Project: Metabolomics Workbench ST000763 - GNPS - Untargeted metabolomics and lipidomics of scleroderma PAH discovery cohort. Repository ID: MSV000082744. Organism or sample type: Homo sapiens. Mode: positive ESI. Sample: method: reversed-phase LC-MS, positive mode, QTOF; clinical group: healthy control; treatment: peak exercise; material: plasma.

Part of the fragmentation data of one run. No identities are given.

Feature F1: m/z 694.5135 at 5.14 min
# mass/charge,RelativeIntensity
579.5346,999

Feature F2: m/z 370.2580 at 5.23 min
# mass/charge,RelativeIntensity
100.1142,40
118.9204,28
136.9320,26
162.9485,265
222.0272,48
262.2518,176
264.2627,51
325.2882,26
331.7183,38
352.3062,19
353.3392,20
355.2561,22
361.2517,209
370.2571,999

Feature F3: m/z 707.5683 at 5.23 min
# mass/charge,RelativeIntensity
494.4954,18
500.4896,10
518.5009,9
524.4995,143
648.4927,221
707.5637,999

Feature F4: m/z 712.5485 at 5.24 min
# mass/charge,RelativeIntensity
184.0729,342
540.4752,190
664.4677,304
701.5594,999
702.5618,99
712.5384,434

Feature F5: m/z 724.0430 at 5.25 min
# mass/charge,RelativeIntensity
540.4737,675
541.4772,571
664.4653,826
665.4698,999
724.0387,153

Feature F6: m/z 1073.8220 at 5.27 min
# mass/charge,RelativeIntensity
540.4719,35
664.4658,135
723.5394,999
724.5413,104
1073.8115,610

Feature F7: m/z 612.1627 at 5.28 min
# mass/charge,RelativeIntensity
207.0331,140
223.0652,280
267.0011,77
281.0511,943
297.0831,552
299.0638,80
355.0715,917
371.1040,70
373.0834,56
595.1345,213
595.1680,55
612.1689,999

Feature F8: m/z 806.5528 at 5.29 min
# mass/charge,RelativeIntensity
184.0734,210
550.3490,18
660.4600,32
661.4669,428
662.4767,16
690.4707,17
706.4648,26
724.5457,41
748.5489,36
760.5466,35
806.5538,999

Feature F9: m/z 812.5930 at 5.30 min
# mass/charge,RelativeIntensity
184.0734,118
754.5359,999
812.5922,388

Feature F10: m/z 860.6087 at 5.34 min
# mass/charge,RelativeIntensity
262.2521,110
264.2701,24
500.4801,77
518.4923,553
536.4991,100
680.5428,37
802.5398,48
842.5930,695
860.6013,999

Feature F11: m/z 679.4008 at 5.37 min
# mass/charge,RelativeIntensity
59.0634,347
184.0731,999
185.0772,276
186.0762,122
621.3398,184

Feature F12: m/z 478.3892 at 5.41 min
# mass/charge,RelativeIntensity
88.0767,180
88.1137,913
478.3847,999

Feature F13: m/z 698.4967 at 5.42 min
# mass/charge,RelativeIntensity
119.0850,130
385.2885,77
385.3157,26
515.4555,49
519.3745,45
639.4301,33
639.4659,115
639.5066,33
653.4230,110
653.4440,131
653.4713,89
681.3730,23
689.5523,34
698.4967,999

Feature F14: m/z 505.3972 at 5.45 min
# mass/charge,RelativeIntensity
59.0646,999
115.0818,87
406.2430,109
422.2586,83

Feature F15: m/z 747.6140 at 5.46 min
# mass/charge,RelativeIntensity
184.0738,304
689.5596,999

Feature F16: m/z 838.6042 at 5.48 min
# mass/charge,RelativeIntensity
184.0723,113
780.5541,999
838.6052,278

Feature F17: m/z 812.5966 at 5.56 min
# mass/charge,RelativeIntensity
184.0737,154
626.5200,31
627.5253,172
752.5214,62
754.5353,999

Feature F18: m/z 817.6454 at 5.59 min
# mass/charge,RelativeIntensity
184.0730,121
730.5386,999
817.6573,100

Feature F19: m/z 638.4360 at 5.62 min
# mass/charge,RelativeIntensity
88.1129,172
453.1226,30
509.1863,125
565.2467,106
621.3076,690
638.4292,999

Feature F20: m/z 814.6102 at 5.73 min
# mass/charge,RelativeIntensity
184.0734,118
756.5528,999
814.6039,208

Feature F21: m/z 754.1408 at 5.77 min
# mass/charge,RelativeIntensity
184.0727,939
543.4932,126
619.4667,108
620.4746,146
666.4849,198
667.4809,251
668.4853,121
703.5742,542
704.5770,654
705.5820,399
725.5541,717
726.5579,999
727.5589,446
744.4626,213

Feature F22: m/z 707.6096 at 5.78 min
# mass/charge,RelativeIntensity
184.0733,999
185.0759,585
186.0776,536
187.0802,151
188.0836,40
689.5710,55
703.5710,31
705.3248,35
705.5668,33

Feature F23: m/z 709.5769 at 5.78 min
# mass/charge,RelativeIntensity
184.0752,18
185.0773,14
186.0770,20
496.5071,23
502.5034,9
520.5253,7
526.5164,139
650.5074,239
709.5806,999

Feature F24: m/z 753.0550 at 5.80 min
# mass/charge,RelativeIntensity
184.0727,361
524.3174,47
542.4965,120
619.4625,58
619.4833,125
666.4641,53
666.4946,200
703.5725,855
704.5774,105
705.5810,46
725.5579,999
743.4617,112
744.4891,37
753.0651,145

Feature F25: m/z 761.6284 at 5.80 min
# mass/charge,RelativeIntensity
184.0737,245
703.5756,999
761.6206,182

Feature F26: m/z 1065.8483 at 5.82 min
# mass/charge,RelativeIntensity
184.0732,148
542.4920,57
666.4800,149
703.5762,999
704.5903,87
725.5557,709
726.5597,75
1065.8486,371

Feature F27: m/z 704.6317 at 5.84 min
# mass/charge,RelativeIntensity
125.0004,66
184.0733,999
185.0761,458
686.5674,133
702.3287,58

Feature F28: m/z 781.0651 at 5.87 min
# mass/charge,RelativeIntensity
184.0734,999
185.0757,68
756.5474,111
757.5544,91
778.5340,122
779.5330,107

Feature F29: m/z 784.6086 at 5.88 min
# mass/charge,RelativeIntensity
125.0001,51
184.0734,999
185.0764,520
186.0779,237
782.0687,93

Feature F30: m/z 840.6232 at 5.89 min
# mass/charge,RelativeIntensity
184.0736,106
782.5677,999
840.6202,184

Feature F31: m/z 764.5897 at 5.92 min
# mass/charge,RelativeIntensity
184.0736,336
337.2753,81
623.5051,999
706.5397,813

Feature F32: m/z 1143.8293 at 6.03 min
# mass/charge,RelativeIntensity
622.5508,48
645.4859,192
668.4992,48
727.5740,461
732.5537,48
754.5412,278
755.5439,106
769.4598,51
806.5644,159
807.5768,55
828.5378,140
828.5732,83
1108.7109,70
1143.8373,999

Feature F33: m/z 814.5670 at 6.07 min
# mass/charge,RelativeIntensity
184.0730,87
341.3046,22
342.3071,22
499.3047,21
627.5333,61
628.5373,109
629.5401,471
673.5166,27
756.5546,56
779.5491,71
806.5660,458
814.5577,999

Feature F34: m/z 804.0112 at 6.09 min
# mass/charge,RelativeIntensity
184.0730,812
185.0766,91
599.5002,61
621.4830,558
745.4771,595
758.5626,64
782.5694,999
783.5706,921
784.5738,387

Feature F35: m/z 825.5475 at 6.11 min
# mass/charge,RelativeIntensity
184.0716,821
623.4868,134
640.5499,136
642.5283,409
766.5117,655
767.5615,544
767.5866,999
780.5410,158
782.5635,354
783.5662,211
805.5461,160
806.5515,657
806.5757,512
807.6459,145

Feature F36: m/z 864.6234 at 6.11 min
# mass/charge,RelativeIntensity
184.0737,105
522.5260,47
540.5333,101
806.5709,999
864.6199,299

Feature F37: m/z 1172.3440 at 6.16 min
# mass/charge,RelativeIntensity
184.0742,69
621.4714,36
721.4924,38
745.4756,70
758.5648,340
759.5635,46
780.5522,484
781.5546,41
782.5655,664
804.5480,999
805.5457,97

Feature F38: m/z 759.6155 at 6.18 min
# mass/charge,RelativeIntensity
86.0985,46
125.0006,110
184.0732,999
184.8576,50
184.9620,55
185.0753,381
496.3398,30
497.3440,45
757.1517,179

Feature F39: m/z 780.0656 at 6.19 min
# mass/charge,RelativeIntensity
146.9822,35
184.0737,450
185.0760,53
575.5029,86
597.4852,313
721.4774,416
758.5677,613
759.5721,999
760.5759,474

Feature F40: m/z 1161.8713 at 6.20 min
# mass/charge,RelativeIntensity
184.0740,117
758.5688,999
759.5753,315
760.5685,70
780.5477,163
781.5543,203
782.5667,589
783.5695,325
784.5737,63
804.5562,57
805.5568,111
808.5841,372

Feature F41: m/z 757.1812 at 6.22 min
# mass/charge,RelativeIntensity
184.0735,999
185.0762,121
575.5050,38
733.5355,54
755.5375,63

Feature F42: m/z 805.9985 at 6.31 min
# mass/charge,RelativeIntensity
146.9826,31
184.0735,629
185.0775,57
601.5168,88
623.5032,417
747.4915,591
747.5722,34
784.5834,662
785.5880,999
786.5924,505
804.0034,41

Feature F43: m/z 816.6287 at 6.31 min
# mass/charge,RelativeIntensity
184.0728,340
631.5598,52
758.5685,999
808.5831,104

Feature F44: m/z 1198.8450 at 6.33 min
# mass/charge,RelativeIntensity
184.0748,46
623.5021,54
747.5013,93
748.4918,52
784.5908,231
785.6042,40
804.5547,39
806.5669,980
807.5701,398
808.5615,46
808.5961,147
830.5434,37
830.5774,73
1198.8546,999

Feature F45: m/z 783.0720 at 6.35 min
# mass/charge,RelativeIntensity
184.0735,999
185.0767,69
758.5727,45
759.5762,38
780.5527,48
781.5556,41

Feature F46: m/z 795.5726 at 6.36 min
# mass/charge,RelativeIntensity
184.0736,221
623.5018,112
747.4949,136
784.5858,999
785.5904,122
786.5961,32

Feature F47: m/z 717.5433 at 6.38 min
# mass/charge,RelativeIntensity
184.0734,388
575.5057,78
576.5079,999

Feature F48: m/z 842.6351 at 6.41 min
# mass/charge,RelativeIntensity
184.0733,107
784.5854,999
842.6359,217

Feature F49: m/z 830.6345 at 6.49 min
# mass/charge,RelativeIntensity
184.0728,152
647.5004,106
743.5779,158
771.4911,118
772.5837,999

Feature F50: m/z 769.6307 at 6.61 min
# mass/charge,RelativeIntensity
184.0738,656
185.0765,109
628.5369,68
760.5845,998
761.5884,999
762.5912,83

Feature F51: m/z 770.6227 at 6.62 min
# mass/charge,RelativeIntensity
184.0737,999
185.0770,105
186.0788,41
629.5432,45
760.5822,214
761.5856,468
762.5909,398
763.5884,183

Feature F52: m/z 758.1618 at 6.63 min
# mass/charge,RelativeIntensity
184.0735,999
185.0760,68

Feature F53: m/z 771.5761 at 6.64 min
# mass/charge,RelativeIntensity
184.0731,999
185.0760,149
599.5005,77
723.4890,133
760.5844,795
761.5869,70

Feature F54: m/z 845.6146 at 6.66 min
# mass/charge,RelativeIntensity
184.0727,150
185.0768,17
370.3527,8
744.5945,11
758.5654,45
760.5842,11
761.5886,27
762.5864,130
786.6060,18
787.6022,194
797.5176,8
834.6014,31
835.6110,8
845.6252,999

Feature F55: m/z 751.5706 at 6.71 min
# mass/charge,RelativeIntensity
203.1805,47
361.2745,850
362.2786,999
364.2624,209
365.2642,164
387.2910,373
388.2941,525
390.2777,647
391.2816,570
484.2838,80
485.2864,102
609.5256,71
610.5280,897
733.5358,133

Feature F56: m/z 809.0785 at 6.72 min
# mass/charge,RelativeIntensity
146.9794,121
184.0734,907
603.5294,244
625.5116,705
626.5225,308
649.4999,79
749.5143,999
750.5161,442
760.6061,69
783.5677,57
786.5974,471
787.6003,139
788.6030,77
809.0778,315

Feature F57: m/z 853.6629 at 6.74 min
# mass/charge,RelativeIntensity
184.0731,250
611.5076,60
752.5568,66
770.6005,298
786.6030,54
793.4938,68
793.6143,114
794.6094,109
795.6059,999
797.6041,109
833.5721,112
834.5740,56
834.6284,154
853.6661,955

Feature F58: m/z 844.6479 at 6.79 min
# mass/charge,RelativeIntensity
184.0732,129
786.6000,999
844.6436,330

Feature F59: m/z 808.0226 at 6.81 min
# mass/charge,RelativeIntensity
184.0720,381
185.0767,39
603.5338,31
625.5139,91
749.5057,147
786.5995,704
787.6033,999
788.6042,444

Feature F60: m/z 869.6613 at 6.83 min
# mass/charge,RelativeIntensity
184.0734,121
786.6000,999
811.6036,135
869.6536,135

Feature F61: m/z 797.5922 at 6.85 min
# mass/charge,RelativeIntensity
184.0730,934
185.0751,131
608.5690,56
625.5157,101
749.5070,142
786.5988,999
787.6027,113
795.0741,36

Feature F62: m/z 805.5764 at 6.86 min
# mass/charge,RelativeIntensity
184.0733,100
185.0765,21
502.3271,85
506.3612,59
603.5344,40
663.4394,31
664.2713,11
665.4510,10
718.5726,38
746.4903,17
746.5288,19
765.4733,26
786.5903,16
805.5727,999

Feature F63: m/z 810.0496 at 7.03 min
# mass/charge,RelativeIntensity
184.0735,999
626.5171,56
750.5046,32
750.5313,49
784.5728,49
785.5858,52
786.5954,44
808.0002,35

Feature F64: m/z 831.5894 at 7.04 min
# mass/charge,RelativeIntensity
184.0736,102
185.0754,21
506.3584,34
528.3459,42
603.5359,13
629.5497,35
689.4523,30
744.5790,66
772.5596,47
772.6326,13
773.5808,17
773.6255,145
812.6202,25
831.5884,999

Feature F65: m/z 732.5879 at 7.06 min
# mass/charge,RelativeIntensity
184.0733,202
591.5328,183
672.4829,13
732.5864,999

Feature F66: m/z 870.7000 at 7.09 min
# mass/charge,RelativeIntensity
184.0724,114
812.6139,999

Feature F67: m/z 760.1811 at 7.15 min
# mass/charge,RelativeIntensity
184.0741,999
185.0771,108
742.6333,41

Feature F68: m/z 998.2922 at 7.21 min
# mass/charge,RelativeIntensity
281.0520,63
297.0825,15
341.0177,63
355.0704,145
371.1035,183
429.0883,102
445.1204,102
503.1075,61
519.1332,13
579.5347,17
720.5483,23
921.6037,18
963.2496,115
998.2875,999

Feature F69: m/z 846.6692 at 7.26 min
# mass/charge,RelativeIntensity
184.0730,170
788.6133,999

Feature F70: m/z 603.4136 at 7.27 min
# mass/charge,RelativeIntensity
88.0792,151
88.1131,999
89.1134,60
263.2558,119
271.2069,160
279.1013,98
279.1147,159
556.2656,69
585.6202,71

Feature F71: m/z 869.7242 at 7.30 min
# mass/charge,RelativeIntensity
184.0731,166
782.5760,33
811.6660,999

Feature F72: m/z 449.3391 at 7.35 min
# mass/charge,RelativeIntensity
59.0631,870
162.9438,27
250.2533,42
350.3437,247
410.3076,59
419.3143,260
449.3380,999

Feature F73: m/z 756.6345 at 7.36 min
# mass/charge,RelativeIntensity
184.0743,37
236.2375,194
264.2703,47
558.5612,127
576.5726,478
594.5786,63
615.5665,101
738.6230,999
756.6271,683

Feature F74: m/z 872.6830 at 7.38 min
# mass/charge,RelativeIntensity
184.0739,127
814.6326,999

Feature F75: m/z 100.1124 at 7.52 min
# mass/charge,RelativeIntensity
53.0414,33
55.0578,999
83.0876,692
100.1143,627

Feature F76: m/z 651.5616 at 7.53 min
# mass/charge,RelativeIntensity
59.0628,179
88.1134,20
100.1175,21
252.2657,28
261.1037,24
264.2698,119
347.1808,40
459.2946,27
459.3120,18
516.5067,22
534.5264,407
552.5384,237
633.6106,78
651.5642,999

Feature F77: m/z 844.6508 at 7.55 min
# mass/charge,RelativeIntensity
182.1674,39
184.0731,185
659.6037,50
664.6293,30
682.6352,66
785.5516,88
786.5995,999
788.6153,312

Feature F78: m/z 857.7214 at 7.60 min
# mass/charge,RelativeIntensity
184.0736,227
758.5596,35
799.6619,999

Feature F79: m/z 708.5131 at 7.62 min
# mass/charge,RelativeIntensity
495.2549,62
495.2701,85
551.3143,67
551.3471,103
566.5605,72
567.5710,344
593.5024,54
593.5475,39
607.3904,135
607.4169,55
663.4562,462
667.2407,89
691.4647,59
708.5057,999

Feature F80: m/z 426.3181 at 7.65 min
# mass/charge,RelativeIntensity
86.1011,6
100.1127,26
104.1091,11
118.9182,12
162.9467,102
184.0722,21
222.0204,46
264.2683,109
374.3849,8
396.7884,14
404.3304,21
417.3138,192
417.8166,11
426.3189,999

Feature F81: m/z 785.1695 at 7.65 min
# mass/charge,RelativeIntensity
184.0742,999
185.0686,37
185.0791,66
602.5192,34
644.5958,262
767.6293,76
782.5568,77

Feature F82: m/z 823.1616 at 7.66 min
# mass/charge,RelativeIntensity
184.0724,189
185.0745,58
626.5748,57
627.5840,89
652.5955,120
653.6002,134
750.5771,232
751.5826,222
776.5942,197
777.6026,100
809.6503,999
810.6474,774
811.6459,64
823.1566,448

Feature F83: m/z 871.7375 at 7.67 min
# mass/charge,RelativeIntensity
184.0731,146
813.6829,999
871.7365,182

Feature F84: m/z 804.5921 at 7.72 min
# mass/charge,RelativeIntensity
184.0732,87
185.0782,7
385.2741,114
413.2640,57
414.2707,50
420.3246,60
621.4819,21
663.5710,40
745.4805,24
746.6024,22
761.5376,27
787.6688,15
794.6793,8
804.5822,999

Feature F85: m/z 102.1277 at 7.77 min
# mass/charge,RelativeIntensity
58.0682,106
60.0479,516
60.0846,319
74.0986,60
102.1296,999

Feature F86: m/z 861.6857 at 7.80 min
# mass/charge,RelativeIntensity
184.0722,19
678.6178,68
682.6345,25
762.5886,10
774.6413,10
776.6035,14
802.6032,123
803.6890,128
814.6871,10
831.6382,10
835.6777,11
844.6645,11
844.6955,11
861.6772,999

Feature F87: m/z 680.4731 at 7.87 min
# mass/charge,RelativeIntensity
495.2650,145
551.3301,169
607.3892,290
663.4520,999
680.4820,167

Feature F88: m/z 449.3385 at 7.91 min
# mass/charge,RelativeIntensity
59.0631,534
350.3425,141
411.3135,30
419.8045,19
420.3192,134
428.8081,17
449.3362,999

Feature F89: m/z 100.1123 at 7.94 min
# mass/charge,RelativeIntensity
53.0425,41
55.0580,999
83.0877,779
100.1139,685

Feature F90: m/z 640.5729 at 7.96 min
# mass/charge,RelativeIntensity
100.1124,66
339.2874,128
340.2939,238
341.2966,156
577.5789,32
595.5861,17
604.5425,20
605.5418,388
622.6038,12
623.5534,63
640.5752,999

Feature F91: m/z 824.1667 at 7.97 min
# mass/charge,RelativeIntensity
184.0733,35
640.5973,669
641.6012,320
683.5945,65
764.5918,999
765.5934,801
824.1648,261
